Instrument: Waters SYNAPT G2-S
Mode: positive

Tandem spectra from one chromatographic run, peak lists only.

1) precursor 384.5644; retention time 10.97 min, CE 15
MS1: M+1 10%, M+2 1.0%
{"Mz": [100.058, 124.075, 136.064, 153.092, 175.116, 261.123, 273.033, 310.377, 357.156, 367.278],
 "intensity": [122, 156, 999, 134, 115, 210, 130, 149, 172, 118]}

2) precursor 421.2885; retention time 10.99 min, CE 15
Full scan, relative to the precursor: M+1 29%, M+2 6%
{"Mz": [67.052, 105.070, 130.033, 132.048, 133.081, 164.153, 218.157, 279.139, 321.245, 395.180],
 "intensity": [483, 782, 450, 532, 999, 633, 599, 549, 516, 516]}

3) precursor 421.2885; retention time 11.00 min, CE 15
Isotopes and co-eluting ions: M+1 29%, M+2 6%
{"Mz": [91.056, 99.056, 134.107, 160.069, 179.155, 289.264, 300.140, 362.283, 421.285, 421.294],
 "intensity": [524, 612, 637, 612, 674, 749, 999, 500, 518, 719]}

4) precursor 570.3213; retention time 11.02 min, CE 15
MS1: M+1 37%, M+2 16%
{"Mz": [116.017, 165.161, 290.086, 308.094, 399.909, 423.267, 424.272, 476.016, 517.580, 570.317],
 "intensity": [351, 397, 345, 440, 584, 999, 441, 345, 345, 531]}

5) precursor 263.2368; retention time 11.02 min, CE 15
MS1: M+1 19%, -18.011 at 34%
{"Mz": [61.936, 66.902, 79.007, 88.020, 129.074, 167.082, 180.901, 188.083, 212.202, 238.114],
 "intensity": [999, 197, 324, 267, 338, 830, 591, 253, 478, 506]}

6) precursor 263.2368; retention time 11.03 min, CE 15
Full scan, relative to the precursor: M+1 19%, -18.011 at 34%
{"Mz": [116.103, 127.061, 163.038, 221.130, 250.068],
 "intensity": [470, 999, 666, 450, 372]}

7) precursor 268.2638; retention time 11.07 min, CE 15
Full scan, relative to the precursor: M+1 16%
{"Mz": [51.943, 61.915, 123.949, 126.828, 221.094, 232.175, 240.241, 240.804, 262.015, 268.263],
 "intensity": [391, 412, 423, 391, 433, 581, 428, 354, 619, 999]}

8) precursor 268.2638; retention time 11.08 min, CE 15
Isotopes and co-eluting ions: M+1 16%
{"Mz": [70.067, 74.066, 96.090, 109.100, 142.066, 171.819, 201.085, 210.185, 217.128, 268.265],
 "intensity": [46, 117, 69, 44, 122, 44, 51, 131, 53, 999]}

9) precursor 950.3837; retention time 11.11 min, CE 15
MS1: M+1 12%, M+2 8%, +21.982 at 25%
{"Mz": [136.064, 159.060, 261.130, 348.067, 421.290, 523.357, 524.361, 525.345, 525.365, 950.384],
 "intensity": [160, 67, 87, 203, 94, 999, 310, 71, 118, 397]}

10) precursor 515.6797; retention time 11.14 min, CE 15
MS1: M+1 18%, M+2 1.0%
{"Mz": [88.022, 132.048, 136.062, 142.087, 159.058, 243.116, 261.127, 262.126, 410.022, 428.038],
 "intensity": [50, 64, 556, 100, 81, 57, 999, 68, 52, 147]}

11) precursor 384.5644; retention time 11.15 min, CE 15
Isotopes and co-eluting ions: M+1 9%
{"Mz": [72.045, 82.113, 115.054, 127.053, 136.060, 136.064, 137.063, 158.091, 184.096, 345.360],
 "intensity": [275, 349, 242, 209, 662, 999, 222, 242, 235, 296]}

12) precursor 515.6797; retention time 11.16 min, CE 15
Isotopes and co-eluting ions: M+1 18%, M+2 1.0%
{"Mz": [132.048, 136.062, 137.065, 159.059, 243.118, 261.128, 262.132, 263.122, 428.038, 508.005],
 "intensity": [148, 840, 71, 115, 81, 999, 110, 79, 270, 63]}

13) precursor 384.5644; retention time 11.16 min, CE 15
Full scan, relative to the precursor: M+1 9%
{"Mz": [72.047, 114.039, 136.063, 136.923, 137.059, 151.892, 205.129, 263.115, 267.094, 367.230],
 "intensity": [234, 387, 999, 243, 409, 351, 189, 270, 495, 351]}

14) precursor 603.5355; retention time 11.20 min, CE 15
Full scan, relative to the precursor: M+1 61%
{"Mz": [121.070, 209.021, 247.244, 264.059, 309.172, 341.097, 421.288, 542.740, 559.994, 603.534],
 "intensity": [88, 110, 63, 87, 60, 57, 53, 60, 53, 999]}

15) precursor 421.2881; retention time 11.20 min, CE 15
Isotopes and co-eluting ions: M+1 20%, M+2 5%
{"Mz": [83.084, 97.069, 109.103, 114.039, 147.084, 159.059, 237.121, 317.249, 324.235, 421.284],
 "intensity": [354, 345, 460, 327, 310, 575, 336, 380, 318, 999]}

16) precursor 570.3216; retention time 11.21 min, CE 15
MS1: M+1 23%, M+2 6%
{"Mz": [74.052, 332.724, 355.725, 409.765, 423.267, 442.286, 462.555, 472.720, 507.327, 570.323],
 "intensity": [644, 512, 537, 611, 999, 669, 627, 570, 603, 726]}

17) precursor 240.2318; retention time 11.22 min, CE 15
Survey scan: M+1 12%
{"Mz": [104.854, 123.118, 192.220, 197.077, 200.083, 210.780],
 "intensity": [782, 391, 333, 492, 999, 275]}

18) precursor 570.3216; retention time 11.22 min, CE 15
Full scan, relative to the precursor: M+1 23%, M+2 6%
{"Mz": [80.053, 161.130, 162.020, 185.238, 215.050, 233.062, 337.155, 423.263, 540.352, 570.325],
 "intensity": [500, 464, 669, 999, 437, 680, 598, 981, 508, 755]}

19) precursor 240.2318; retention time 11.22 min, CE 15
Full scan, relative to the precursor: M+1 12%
{"Mz": [82.075, 109.099, 132.902, 179.101, 215.089],
 "intensity": [879, 879, 599, 999, 639]}

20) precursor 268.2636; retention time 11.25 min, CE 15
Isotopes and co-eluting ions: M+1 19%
{"Mz": [76.940, 111.118, 167.997, 172.134, 189.105, 197.929, 235.105, 249.196, 253.099, 268.262],
 "intensity": [77, 60, 53, 98, 90, 60, 51, 38, 72, 999]}

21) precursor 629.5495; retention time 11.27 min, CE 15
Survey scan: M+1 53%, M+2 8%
{"Mz": [119.086, 264.268, 283.919, 334.166, 336.903, 342.306, 378.351, 500.752, 588.745, 629.553],
 "intensity": [74, 89, 77, 96, 86, 94, 70, 85, 98, 999]}

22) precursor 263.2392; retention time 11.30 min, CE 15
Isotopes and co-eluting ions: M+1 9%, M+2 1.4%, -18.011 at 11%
{"Mz": [89.965, 126.040, 131.138, 131.930, 154.168, 214.804, 218.930, 229.051, 255.129, 256.111],
 "intensity": [999, 843, 661, 843, 843, 779, 947, 960, 675, 818]}

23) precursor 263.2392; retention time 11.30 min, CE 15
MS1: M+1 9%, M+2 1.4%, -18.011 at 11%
{"Mz": [54.903, 87.062, 100.075, 196.075, 207.182, 225.055, 233.177, 241.294, 245.959],
 "intensity": [135, 297, 243, 234, 144, 288, 999, 144, 144]}

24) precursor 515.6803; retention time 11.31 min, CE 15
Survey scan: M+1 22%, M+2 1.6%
{"Mz": [72.045, 132.049, 136.063, 137.067, 184.097, 243.118, 261.128, 262.130, 312.050, 428.036],
 "intensity": [72, 56, 829, 60, 99, 106, 999, 144, 71, 242]}

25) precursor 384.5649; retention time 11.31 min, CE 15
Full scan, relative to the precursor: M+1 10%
{"Mz": [72.046, 98.989, 124.052, 136.062, 157.076, 177.093, 192.040, 261.131, 282.170, 296.079],
 "intensity": [188, 883, 304, 999, 644, 195, 253, 181, 203, 261]}

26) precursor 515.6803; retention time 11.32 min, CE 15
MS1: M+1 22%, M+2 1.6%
{"Mz": [88.022, 132.049, 136.062, 159.059, 184.097, 243.114, 261.127, 262.131, 410.027, 428.035],
 "intensity": [56, 95, 697, 86, 58, 55, 999, 137, 90, 192]}

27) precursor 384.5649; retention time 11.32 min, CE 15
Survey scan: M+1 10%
{"Mz": [67.056, 88.023, 130.086, 136.063, 137.065, 137.085, 157.062, 243.115, 326.181, 330.062],
 "intensity": [110, 180, 126, 999, 135, 151, 171, 126, 126, 90]}

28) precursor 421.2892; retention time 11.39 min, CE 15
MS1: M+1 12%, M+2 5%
{"Mz": [116.948, 136.063, 144.902, 175.976, 226.062, 234.011, 287.172, 320.298, 381.176, 411.872],
 "intensity": [729, 654, 551, 645, 523, 579, 701, 999, 607, 710]}

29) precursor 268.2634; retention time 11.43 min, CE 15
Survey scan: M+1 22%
{"Mz": [105.072, 147.120, 156.083, 182.072, 240.234, 268.264],
 "intensity": [113, 90, 113, 363, 99, 999]}

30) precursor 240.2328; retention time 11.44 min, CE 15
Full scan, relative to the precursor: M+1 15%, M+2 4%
{"Mz": [82.869, 134.037, 169.819, 177.141, 180.135, 181.169, 195.089, 196.173, 224.101, 240.233],
 "intensity": [213, 330, 733, 266, 319, 244, 351, 383, 308, 999]}

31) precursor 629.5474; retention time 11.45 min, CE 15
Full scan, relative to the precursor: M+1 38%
{"Mz": [91.054, 95.088, 97.101, 199.927, 341.303, 342.308, 417.193, 454.977, 539.104, 629.546],
 "intensity": [74, 47, 70, 53, 62, 107, 53, 62, 50, 999]}

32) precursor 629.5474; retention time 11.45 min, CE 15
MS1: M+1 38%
{"Mz": [91.056, 264.266, 286.278, 342.310, 420.019, 484.693, 548.720, 582.630, 615.071, 629.547],
 "intensity": [60, 47, 45, 138, 45, 50, 79, 60, 58, 999]}

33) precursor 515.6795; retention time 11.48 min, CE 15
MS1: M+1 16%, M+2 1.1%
{"Mz": [99.055, 119.036, 132.049, 136.062, 159.060, 184.097, 243.118, 261.128, 262.128, 428.035],
 "intensity": [43, 40, 97, 542, 40, 75, 52, 999, 109, 131]}

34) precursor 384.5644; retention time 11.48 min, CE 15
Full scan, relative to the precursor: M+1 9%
{"Mz": [121.991, 136.060, 158.028, 175.054, 176.997, 202.101, 232.080, 251.104, 369.391, 372.719],
 "intensity": [225, 999, 152, 197, 245, 169, 217, 136, 132, 173]}

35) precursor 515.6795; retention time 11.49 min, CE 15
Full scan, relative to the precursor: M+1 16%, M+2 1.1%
{"Mz": [88.022, 132.048, 136.062, 142.088, 159.061, 261.127, 262.131, 263.128, 428.037, 508.001],
 "intensity": [65, 76, 613, 59, 51, 999, 123, 44, 255, 68]}

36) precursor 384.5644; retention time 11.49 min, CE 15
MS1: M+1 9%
{"Mz": [55.075, 69.045, 113.956, 136.063, 138.089, 209.132, 265.193, 266.255, 310.696, 329.656],
 "intensity": [125, 118, 80, 999, 112, 96, 90, 128, 163, 83]}

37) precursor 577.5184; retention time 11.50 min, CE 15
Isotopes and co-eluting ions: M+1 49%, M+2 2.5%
{"Mz": [93.877, 121.831, 135.861, 279.235, 326.830, 416.448, 519.988, 522.142, 568.965, 577.521],
 "intensity": [143, 204, 249, 156, 139, 138, 194, 143, 147, 999]}

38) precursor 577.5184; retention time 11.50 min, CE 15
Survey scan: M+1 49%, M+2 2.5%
{"Mz": [149.129, 257.232, 402.974, 462.516, 471.242, 532.534, 553.381, 571.091, 577.515, 577.523],
 "intensity": [122, 106, 245, 112, 161, 122, 136, 133, 999, 415]}

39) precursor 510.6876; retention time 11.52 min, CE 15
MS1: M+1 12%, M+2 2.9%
{"Mz": [72.043, 95.088, 115.099, 136.063, 157.032, 181.030, 261.127, 263.130, 411.298, 428.042],
 "intensity": [226, 210, 95, 340, 102, 119, 999, 119, 109, 200]}

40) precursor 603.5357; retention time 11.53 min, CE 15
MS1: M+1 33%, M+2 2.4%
{"Mz": [95.088, 106.034, 182.805, 209.250, 264.268, 359.101, 464.796, 477.049, 548.640, 603.537],
 "intensity": [70, 49, 57, 58, 66, 67, 49, 57, 57, 999]}

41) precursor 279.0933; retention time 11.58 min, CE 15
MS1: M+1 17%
{"Mz": [64.029, 95.023, 99.077, 128.061, 187.043, 199.161, 201.047, 202.049, 203.054, 279.096],
 "intensity": [131, 122, 167, 167, 101, 104, 999, 146, 112, 592]}

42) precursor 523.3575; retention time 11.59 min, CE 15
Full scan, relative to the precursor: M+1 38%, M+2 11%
{"Mz": [142.091, 207.032, 261.127, 313.051, 322.685, 436.368, 453.762, 476.182, 521.588, 523.358],
 "intensity": [136, 173, 160, 167, 109, 107, 113, 118, 135, 999]}

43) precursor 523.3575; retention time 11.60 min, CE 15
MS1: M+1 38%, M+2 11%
{"Mz": [61.011, 86.095, 88.021, 136.063, 184.072, 261.124, 330.060, 429.038, 434.291, 523.353],
 "intensity": [137, 155, 165, 633, 137, 267, 250, 186, 281, 999]}

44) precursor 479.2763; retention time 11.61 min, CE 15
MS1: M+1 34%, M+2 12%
{"Mz": [101.036, 123.111, 248.919, 284.287, 298.862, 317.362, 341.266, 342.271, 342.279, 367.711],
 "intensity": [87, 72, 100, 76, 95, 76, 999, 174, 81, 78]}

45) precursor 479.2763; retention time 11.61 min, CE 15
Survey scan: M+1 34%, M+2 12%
{"Mz": [129.871, 186.989, 341.267, 342.276, 365.319, 373.201, 405.417, 421.215, 447.163, 469.802],
 "intensity": [65, 49, 999, 53, 59, 65, 53, 56, 102, 62]}

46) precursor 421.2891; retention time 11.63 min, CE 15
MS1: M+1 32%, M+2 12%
{"Mz": [123.150, 167.878, 187.094, 202.819, 272.237, 301.296, 341.269, 356.373, 374.433, 385.213],
 "intensity": [542, 303, 271, 271, 284, 394, 999, 292, 322, 334]}

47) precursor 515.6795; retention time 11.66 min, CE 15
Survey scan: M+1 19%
{"Mz": [136.062, 159.060, 184.096, 243.114, 261.128, 262.131, 312.049, 410.028, 421.287, 428.035],
 "intensity": [738, 82, 76, 73, 999, 108, 101, 82, 76, 330]}

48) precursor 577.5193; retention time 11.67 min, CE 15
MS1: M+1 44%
{"Mz": [107.943, 197.121, 264.970, 267.208, 315.390, 408.708, 540.675, 541.031, 545.309, 577.514],
 "intensity": [159, 281, 159, 239, 176, 180, 180, 191, 180, 999]}

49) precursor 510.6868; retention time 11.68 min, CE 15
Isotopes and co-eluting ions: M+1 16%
{"Mz": [136.064, 243.115, 261.127, 262.132, 333.215, 428.036, 451.174, 492.666, 494.242, 499.354],
 "intensity": [999, 356, 693, 356, 270, 227, 249, 207, 486, 231]}

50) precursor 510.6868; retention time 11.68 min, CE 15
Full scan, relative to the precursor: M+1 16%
{"Mz": [114.038, 136.061, 158.022, 184.098, 261.126, 261.133, 263.121, 410.033, 436.176, 452.543],
 "intensity": [130, 877, 176, 122, 999, 333, 117, 130, 141, 114]}

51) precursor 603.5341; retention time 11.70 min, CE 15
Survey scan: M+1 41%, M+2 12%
{"Mz": [81.071, 138.088, 304.673, 319.046, 329.211, 333.026, 431.996, 572.849, 580.358, 603.534],
 "intensity": [41, 56, 38, 39, 73, 38, 43, 35, 40, 999]}

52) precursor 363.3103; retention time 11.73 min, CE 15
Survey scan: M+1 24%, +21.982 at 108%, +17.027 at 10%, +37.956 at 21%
{"Mz": [90.896, 112.079, 119.900, 132.921, 147.125, 176.079, 203.903, 227.234, 289.231, 350.693],
 "intensity": [395, 402, 611, 367, 999, 474, 402, 518, 474, 532]}

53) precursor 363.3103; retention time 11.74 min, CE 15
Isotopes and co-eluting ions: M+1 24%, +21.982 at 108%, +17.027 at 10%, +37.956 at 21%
{"Mz": [64.982, 89.059, 174.883, 236.213, 249.122, 252.090, 285.333, 306.078, 307.266, 308.364],
 "intensity": [438, 999, 233, 246, 342, 479, 370, 424, 671, 657]}

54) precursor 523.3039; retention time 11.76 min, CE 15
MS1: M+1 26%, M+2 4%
{"Mz": [83.087, 99.056, 113.060, 136.059, 158.029, 385.291, 386.296, 387.300, 417.267, 505.592],
 "intensity": [59, 33, 38, 33, 43, 999, 241, 37, 43, 36]}

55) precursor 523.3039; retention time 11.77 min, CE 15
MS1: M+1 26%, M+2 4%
{"Mz": [132.050, 136.061, 141.066, 184.100, 261.127, 295.003, 370.387, 385.291, 386.297, 391.245],
 "intensity": [32, 42, 39, 43, 34, 44, 39, 999, 333, 34]}

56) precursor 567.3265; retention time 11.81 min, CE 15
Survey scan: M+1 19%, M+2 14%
{"Mz": [134.859, 370.768, 417.472, 429.320, 430.313, 430.323, 431.323, 465.461, 471.329, 553.435],
 "intensity": [29, 37, 57, 999, 60, 284, 69, 43, 47, 29]}

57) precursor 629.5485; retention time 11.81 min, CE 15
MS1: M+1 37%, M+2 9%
{"Mz": [79.054, 107.085, 135.092, 245.228, 341.305, 342.308, 342.316, 343.263, 343.309, 629.549],
 "intensity": [35, 75, 33, 30, 242, 31, 52, 38, 28, 999]}

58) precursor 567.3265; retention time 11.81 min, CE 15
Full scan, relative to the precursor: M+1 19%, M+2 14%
{"Mz": [142.950, 261.127, 360.265, 410.203, 429.318, 430.325, 431.320, 443.298, 489.317, 560.215],
 "intensity": [33, 46, 26, 37, 999, 319, 33, 27, 33, 28]}

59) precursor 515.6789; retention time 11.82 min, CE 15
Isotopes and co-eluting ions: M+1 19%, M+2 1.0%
{"Mz": [72.045, 81.070, 119.088, 132.048, 136.062, 261.127, 262.129, 262.137, 428.040, 508.004],
 "intensity": [71, 88, 63, 122, 750, 999, 214, 73, 322, 97]}

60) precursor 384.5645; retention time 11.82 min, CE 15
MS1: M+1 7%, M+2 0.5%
{"Mz": [80.976, 135.057, 136.059, 136.064, 185.059, 257.171, 261.125, 312.036, 339.214, 368.400],
 "intensity": [411, 287, 272, 999, 306, 287, 430, 287, 296, 354]}

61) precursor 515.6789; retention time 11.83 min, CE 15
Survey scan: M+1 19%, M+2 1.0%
{"Mz": [88.021, 119.034, 132.049, 136.063, 159.060, 184.100, 261.128, 263.124, 263.239, 428.035],
 "intensity": [50, 52, 54, 670, 67, 57, 999, 107, 58, 193]}

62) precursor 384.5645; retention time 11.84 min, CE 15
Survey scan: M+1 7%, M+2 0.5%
{"Mz": [84.043, 102.039, 136.061, 137.121, 141.068, 279.156, 282.233, 284.145, 312.189, 325.291],
 "intensity": [469, 306, 999, 235, 336, 336, 408, 306, 245, 560]}

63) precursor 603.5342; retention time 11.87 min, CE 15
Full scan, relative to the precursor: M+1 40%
{"Mz": [109.100, 135.119, 192.044, 203.882, 211.962, 263.236, 288.169, 530.753, 536.274, 603.536],
 "intensity": [34, 34, 28, 41, 30, 35, 29, 45, 30, 999]}

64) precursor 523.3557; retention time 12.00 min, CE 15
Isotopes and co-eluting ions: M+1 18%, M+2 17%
{"Mz": [109.100, 113.061, 114.037, 142.086, 159.058, 159.065, 261.127, 385.293, 411.688, 523.357],
 "intensity": [83, 73, 70, 183, 64, 70, 157, 683, 83, 999]}

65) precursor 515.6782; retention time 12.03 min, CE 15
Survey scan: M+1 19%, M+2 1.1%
{"Mz": [88.022, 130.086, 136.062, 184.098, 243.119, 261.126, 330.065, 410.024, 428.034, 508.004],
 "intensity": [68, 154, 728, 87, 75, 999, 106, 63, 63, 89]}

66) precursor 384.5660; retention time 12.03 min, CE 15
{"Mz": [72.044, 98.059, 136.065, 227.092, 269.201, 282.170, 282.244, 295.114, 303.222, 326.149],
 "intensity": [772, 863, 999, 885, 999, 840, 954, 931, 908, 954]}

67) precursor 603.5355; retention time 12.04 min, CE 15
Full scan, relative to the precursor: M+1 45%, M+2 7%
{"Mz": [79.054, 81.072, 95.086, 123.117, 263.238, 273.020, 406.178, 438.346, 548.734, 603.536],
 "intensity": [24, 41, 52, 26, 39, 37, 30, 26, 37, 999]}

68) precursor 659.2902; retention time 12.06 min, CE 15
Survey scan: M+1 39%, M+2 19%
{"Mz": [301.132, 441.076, 445.312, 473.785, 554.985, 561.310, 561.329, 579.327, 628.028, 659.296],
 "intensity": [58, 66, 65, 67, 128, 260, 80, 80, 75, 999]}

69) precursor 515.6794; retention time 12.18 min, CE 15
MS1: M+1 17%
{"Mz": [93.074, 114.038, 136.061, 142.086, 159.057, 243.119, 261.127, 262.128, 410.024, 428.032],
 "intensity": [53, 64, 674, 149, 134, 59, 999, 77, 58, 197]}

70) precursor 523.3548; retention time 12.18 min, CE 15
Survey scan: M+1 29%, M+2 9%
{"Mz": [114.059, 132.046, 184.078, 186.077, 261.130, 262.128, 385.292, 386.298, 387.297, 523.356],
 "intensity": [141, 106, 98, 72, 409, 72, 695, 351, 78, 999]}

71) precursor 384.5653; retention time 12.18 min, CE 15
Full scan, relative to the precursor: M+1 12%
{"Mz": [72.045, 121.063, 132.051, 136.066, 142.086, 176.992, 224.950, 241.089, 280.232, 283.245],
 "intensity": [795, 754, 979, 836, 877, 938, 816, 856, 979, 999]}

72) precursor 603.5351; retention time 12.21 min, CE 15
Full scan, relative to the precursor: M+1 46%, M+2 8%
{"Mz": [166.086, 192.042, 210.052, 222.053, 243.116, 264.063, 323.084, 341.093, 342.097, 603.536],
 "intensity": [60, 547, 66, 105, 67, 643, 112, 730, 114, 999]}

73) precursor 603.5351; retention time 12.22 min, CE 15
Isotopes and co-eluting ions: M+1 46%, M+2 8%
{"Mz": [192.042, 222.054, 243.119, 264.063, 265.068, 323.083, 341.094, 342.094, 342.101, 603.534],
 "intensity": [438, 81, 91, 650, 72, 181, 999, 101, 65, 985]}

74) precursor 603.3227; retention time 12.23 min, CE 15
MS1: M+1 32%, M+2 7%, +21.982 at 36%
{"Mz": [114.038, 192.042, 222.051, 243.116, 264.063, 265.066, 323.082, 341.094, 342.097, 603.322],
 "intensity": [124, 504, 81, 101, 751, 86, 153, 999, 135, 114]}

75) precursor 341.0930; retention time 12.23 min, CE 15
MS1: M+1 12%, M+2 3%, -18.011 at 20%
{"Mz": [129.072, 156.116, 183.172, 192.041, 193.046, 229.215, 240.232, 264.066, 306.183, 337.664],
 "intensity": [178, 233, 161, 249, 262, 174, 999, 199, 148, 296]}

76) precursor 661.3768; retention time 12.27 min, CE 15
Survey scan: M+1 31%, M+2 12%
{"Mz": [105.129, 181.232, 341.091, 437.671, 456.244, 489.274, 563.348, 566.368, 600.023, 616.397],
 "intensity": [999, 904, 983, 983, 746, 968, 968, 857, 746, 872]}

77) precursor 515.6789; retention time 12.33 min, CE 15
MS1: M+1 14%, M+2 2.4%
{"Mz": [50.070, 72.046, 88.023, 136.061, 144.900, 159.058, 261.128, 387.476, 428.029, 428.039],
 "intensity": [97, 120, 116, 727, 95, 133, 999, 115, 109, 228]}

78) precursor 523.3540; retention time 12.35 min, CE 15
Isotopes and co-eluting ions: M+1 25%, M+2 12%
{"Mz": [95.087, 136.085, 147.086, 257.912, 261.125, 316.810, 341.302, 341.408, 385.293, 523.356],
 "intensity": [228, 213, 196, 240, 243, 200, 208, 208, 875, 999]}

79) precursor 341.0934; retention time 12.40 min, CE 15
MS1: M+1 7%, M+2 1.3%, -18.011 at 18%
{"Mz": [61.064, 111.005, 124.074, 154.126, 184.945, 210.051, 240.230, 241.235, 259.181, 260.293],
 "intensity": [473, 434, 390, 332, 454, 322, 999, 561, 322, 337]}

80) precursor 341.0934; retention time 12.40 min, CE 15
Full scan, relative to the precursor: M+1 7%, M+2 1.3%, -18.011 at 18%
{"Mz": [98.984, 166.090, 192.039, 194.170, 203.155, 219.096, 240.233, 255.231, 288.148, 299.202],
 "intensity": [161, 191, 138, 102, 105, 117, 999, 191, 201, 110]}

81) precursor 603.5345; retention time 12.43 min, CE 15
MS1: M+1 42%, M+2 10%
{"Mz": [95.086, 114.039, 192.042, 210.054, 222.052, 264.063, 323.083, 341.094, 342.096, 603.534],
 "intensity": [53, 60, 364, 55, 49, 529, 145, 755, 107, 999]}

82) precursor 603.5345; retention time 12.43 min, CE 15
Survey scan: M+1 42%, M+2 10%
{"Mz": [95.088, 114.038, 192.042, 222.050, 264.063, 265.067, 323.083, 341.094, 342.098, 603.535],
 "intensity": [53, 53, 324, 66, 427, 56, 121, 706, 96, 999]}

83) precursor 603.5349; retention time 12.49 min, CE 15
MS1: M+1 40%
{"Mz": [114.036, 192.042, 222.054, 264.064, 265.067, 323.083, 341.094, 342.091, 342.100, 603.535],
 "intensity": [36, 293, 77, 280, 38, 57, 470, 39, 49, 999]}

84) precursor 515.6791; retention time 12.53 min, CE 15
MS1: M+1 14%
{"Mz": [79.032, 103.108, 104.109, 112.965, 124.077, 136.062, 261.129, 262.129, 325.268, 326.180],
 "intensity": [145, 134, 129, 143, 255, 578, 999, 272, 160, 205]}

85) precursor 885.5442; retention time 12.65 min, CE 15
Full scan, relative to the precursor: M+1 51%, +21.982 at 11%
{"Mz": [283.018, 603.533, 627.526, 627.542, 684.671, 821.165, 840.791, 863.035, 885.539, 885.554],
 "intensity": [999, 127, 149, 207, 132, 126, 139, 118, 339, 957]}

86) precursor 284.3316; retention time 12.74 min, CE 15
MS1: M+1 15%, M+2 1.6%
{"Mz": [102.090, 124.120, 174.117, 187.855, 226.217, 228.043, 236.838, 273.157, 273.965, 284.331],
 "intensity": [19, 22, 28, 43, 22, 21, 18, 17, 35, 999]}

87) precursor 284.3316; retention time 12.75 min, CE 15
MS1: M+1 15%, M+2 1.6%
{"Mz": [79.056, 169.098, 192.805, 197.004, 198.064, 210.097, 240.234, 245.965, 249.289, 284.331],
 "intensity": [6, 15, 7, 15, 15, 7, 10, 11, 18, 999]}

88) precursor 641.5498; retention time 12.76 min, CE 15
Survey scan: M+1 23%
{"Mz": [166.144, 237.121, 252.792, 269.228, 355.320, 422.802, 449.699, 637.647, 641.544, 641.557],
 "intensity": [584, 304, 704, 401, 524, 358, 405, 354, 999, 654]}

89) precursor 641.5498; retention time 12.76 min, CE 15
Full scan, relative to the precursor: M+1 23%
{"Mz": [341.308, 355.323, 357.329, 433.279, 545.339, 546.347, 563.354, 600.866, 625.300, 641.549],
 "intensity": [117, 451, 136, 153, 181, 158, 130, 177, 117, 999]}

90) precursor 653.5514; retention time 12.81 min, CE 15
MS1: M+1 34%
{"Mz": [62.958, 87.082, 135.119, 218.195, 415.508, 442.080, 518.371, 627.538, 630.698, 653.550],
 "intensity": [179, 224, 192, 195, 256, 237, 202, 300, 210, 999]}

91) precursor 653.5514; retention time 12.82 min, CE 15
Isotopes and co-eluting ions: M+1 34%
{"Mz": [91.055, 215.144, 274.094, 333.355, 372.273, 474.742, 484.320, 513.727, 586.759, 653.549],
 "intensity": [121, 153, 173, 122, 124, 178, 106, 124, 110, 999]}

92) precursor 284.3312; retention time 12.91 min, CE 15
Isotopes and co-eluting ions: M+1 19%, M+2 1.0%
{"Mz": [96.906, 135.021, 149.131, 173.135, 222.272, 226.111, 227.884, 241.202, 244.957, 284.331],
 "intensity": [16, 17, 22, 20, 15, 32, 17, 21, 18, 999]}

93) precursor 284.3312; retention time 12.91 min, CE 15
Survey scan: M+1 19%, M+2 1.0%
{"Mz": [74.034, 81.963, 85.100, 106.066, 133.102, 158.128, 233.289, 248.117, 274.821, 284.332],
 "intensity": [25, 50, 35, 25, 51, 50, 37, 34, 34, 999]}

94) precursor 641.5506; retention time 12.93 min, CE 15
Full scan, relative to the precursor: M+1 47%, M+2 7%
{"Mz": [143.086, 320.103, 355.318, 356.312, 484.850, 489.281, 515.337, 545.332, 623.623, 641.551],
 "intensity": [136, 222, 375, 176, 146, 222, 307, 149, 186, 999]}

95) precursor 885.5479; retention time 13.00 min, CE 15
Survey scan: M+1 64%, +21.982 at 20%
{"Mz": [64.958, 161.800, 269.228, 283.016, 283.023, 341.308, 385.381, 603.533, 627.532, 885.546],
 "intensity": [213, 176, 220, 532, 609, 150, 154, 312, 562, 999]}

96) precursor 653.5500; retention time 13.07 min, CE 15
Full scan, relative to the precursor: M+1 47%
{"Mz": [203.243, 272.715, 316.232, 352.756, 391.860, 413.131, 431.663, 448.435, 592.654, 653.555],
 "intensity": [237, 788, 193, 246, 222, 202, 208, 199, 243, 999]}

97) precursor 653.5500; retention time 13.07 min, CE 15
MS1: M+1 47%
{"Mz": [93.069, 95.088, 116.058, 227.837, 316.731, 343.717, 404.935, 429.928, 608.605, 653.545],
 "intensity": [158, 268, 147, 294, 181, 164, 178, 170, 294, 999]}

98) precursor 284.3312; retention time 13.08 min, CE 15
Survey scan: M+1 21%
{"Mz": [110.951, 156.037, 160.195, 166.039, 189.105, 198.140, 240.111, 256.757, 276.007, 284.332],
 "intensity": [16, 22, 16, 25, 21, 18, 27, 29, 28, 999]}

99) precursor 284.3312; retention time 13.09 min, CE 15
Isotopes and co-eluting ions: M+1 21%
{"Mz": [127.062, 128.067, 141.180, 160.051, 171.116, 204.782, 219.124, 221.961, 245.228, 284.331],
 "intensity": [52, 27, 16, 22, 14, 21, 32, 17, 19, 999]}

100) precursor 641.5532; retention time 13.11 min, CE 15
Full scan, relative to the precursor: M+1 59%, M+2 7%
{"Mz": [105.011, 170.109, 264.272, 355.316, 456.804, 489.277, 597.015, 631.745, 635.381, 641.553],
 "intensity": [318, 210, 174, 247, 222, 253, 179, 184, 205, 999]}

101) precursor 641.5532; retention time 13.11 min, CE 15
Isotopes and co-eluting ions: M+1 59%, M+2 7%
{"Mz": [82.073, 95.088, 199.125, 283.267, 355.319, 356.319, 369.230, 395.281, 623.960, 641.551],
 "intensity": [202, 327, 270, 369, 748, 344, 376, 188, 195, 999]}

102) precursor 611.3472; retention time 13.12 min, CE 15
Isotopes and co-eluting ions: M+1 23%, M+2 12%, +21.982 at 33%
{"Mz": [118.030, 127.996, 163.864, 261.125, 261.133, 262.135, 366.210, 410.842, 513.372, 514.378],
 "intensity": [185, 153, 141, 330, 246, 177, 146, 201, 999, 141]}

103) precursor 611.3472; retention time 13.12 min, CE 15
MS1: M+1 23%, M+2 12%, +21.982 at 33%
{"Mz": [132.048, 141.065, 243.121, 261.126, 359.101, 473.348, 513.375, 514.365, 514.377, 515.377],
 "intensity": [257, 116, 136, 462, 195, 121, 999, 195, 557, 175]}

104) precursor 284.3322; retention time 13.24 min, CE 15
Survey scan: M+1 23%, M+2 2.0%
{"Mz": [57.078, 64.005, 135.828, 147.146, 153.007, 241.777, 263.290, 270.746, 280.790, 284.332],
 "intensity": [18, 17, 25, 23, 23, 25, 27, 45, 20, 999]}

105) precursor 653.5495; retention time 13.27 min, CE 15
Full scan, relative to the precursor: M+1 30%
{"Mz": [171.806, 283.978, 292.964, 369.336, 420.208, 432.035, 486.122, 517.364, 629.549, 653.552],
 "intensity": [151, 117, 117, 117, 171, 253, 116, 120, 173, 999]}

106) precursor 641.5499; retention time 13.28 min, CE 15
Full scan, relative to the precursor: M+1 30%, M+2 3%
{"Mz": [175.124, 236.290, 307.242, 309.091, 355.318, 357.334, 557.175, 629.549, 641.549, 641.557],
 "intensity": [291, 389, 268, 245, 567, 293, 278, 297, 999, 385]}

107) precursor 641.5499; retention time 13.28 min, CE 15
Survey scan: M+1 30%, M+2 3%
{"Mz": [67.056, 111.077, 269.228, 341.301, 355.320, 356.322, 489.393, 545.340, 616.989, 641.551],
 "intensity": [547, 280, 313, 377, 733, 489, 260, 269, 289, 999]}

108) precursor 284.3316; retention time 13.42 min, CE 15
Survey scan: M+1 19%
{"Mz": [71.085, 115.004, 149.173, 174.105, 183.068, 183.873, 186.040, 214.032, 235.279, 284.331],
 "intensity": [19, 28, 16, 35, 26, 32, 18, 23, 22, 999]}

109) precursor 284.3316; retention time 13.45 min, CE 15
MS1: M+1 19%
{"Mz": [109.102, 122.100, 147.083, 150.970, 159.047, 179.962, 209.087, 233.193, 252.070, 284.331],
 "intensity": [23, 46, 60, 40, 56, 19, 38, 27, 28, 999]}

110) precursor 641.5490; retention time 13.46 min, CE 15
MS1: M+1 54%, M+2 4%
{"Mz": [105.072, 107.086, 300.170, 355.321, 355.330, 356.323, 416.013, 479.168, 623.615, 641.553],
 "intensity": [153, 148, 84, 216, 116, 173, 98, 122, 84, 999]}

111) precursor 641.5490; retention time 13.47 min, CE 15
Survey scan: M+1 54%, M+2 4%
{"Mz": [91.056, 101.859, 103.867, 203.183, 269.227, 341.304, 355.316, 355.330, 356.329, 641.552],
 "intensity": [111, 115, 100, 181, 135, 104, 152, 151, 243, 999]}

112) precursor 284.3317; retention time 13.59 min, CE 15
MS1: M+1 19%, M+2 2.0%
{"Mz": [67.010, 110.058, 124.050, 146.929, 150.910, 150.947, 173.027, 195.092, 212.070, 284.330],
 "intensity": [24, 35, 19, 16, 19, 30, 71, 27, 25, 999]}

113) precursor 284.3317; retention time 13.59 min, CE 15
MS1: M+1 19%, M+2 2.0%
{"Mz": [86.096, 117.073, 161.953, 177.071, 240.234, 266.016, 268.295, 270.183, 276.799, 284.332],
 "intensity": [29, 29, 31, 44, 59, 31, 57, 42, 50, 999]}

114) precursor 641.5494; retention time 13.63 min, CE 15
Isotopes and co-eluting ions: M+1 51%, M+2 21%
{"Mz": [133.103, 144.140, 315.344, 333.912, 337.031, 355.322, 610.332, 619.995, 622.620, 641.550],
 "intensity": [154, 144, 142, 140, 213, 573, 146, 197, 141, 999]}

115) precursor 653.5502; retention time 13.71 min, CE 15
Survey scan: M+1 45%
{"Mz": [82.045, 93.068, 119.087, 152.062, 227.115, 236.100, 355.008, 381.261, 616.347, 653.550],
 "intensity": [95, 123, 145, 107, 92, 144, 138, 96, 125, 999]}

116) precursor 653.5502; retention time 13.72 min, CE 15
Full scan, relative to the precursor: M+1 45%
{"Mz": [69.071, 131.088, 145.101, 170.161, 325.311, 426.811, 441.409, 442.680, 620.655, 653.547],
 "intensity": [131, 101, 123, 133, 113, 101, 118, 116, 103, 999]}

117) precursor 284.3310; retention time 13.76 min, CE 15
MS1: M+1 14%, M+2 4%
{"Mz": [66.880, 72.076, 86.014, 169.957, 181.960, 201.052, 225.163, 252.102, 274.013, 284.330],
 "intensity": [81, 113, 60, 144, 70, 130, 148, 165, 95, 999]}

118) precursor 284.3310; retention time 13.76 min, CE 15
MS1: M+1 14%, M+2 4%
{"Mz": [63.942, 109.103, 132.081, 138.150, 184.090, 196.075, 215.026, 240.235, 243.180, 284.330],
 "intensity": [92, 163, 65, 68, 89, 101, 68, 56, 83, 999]}
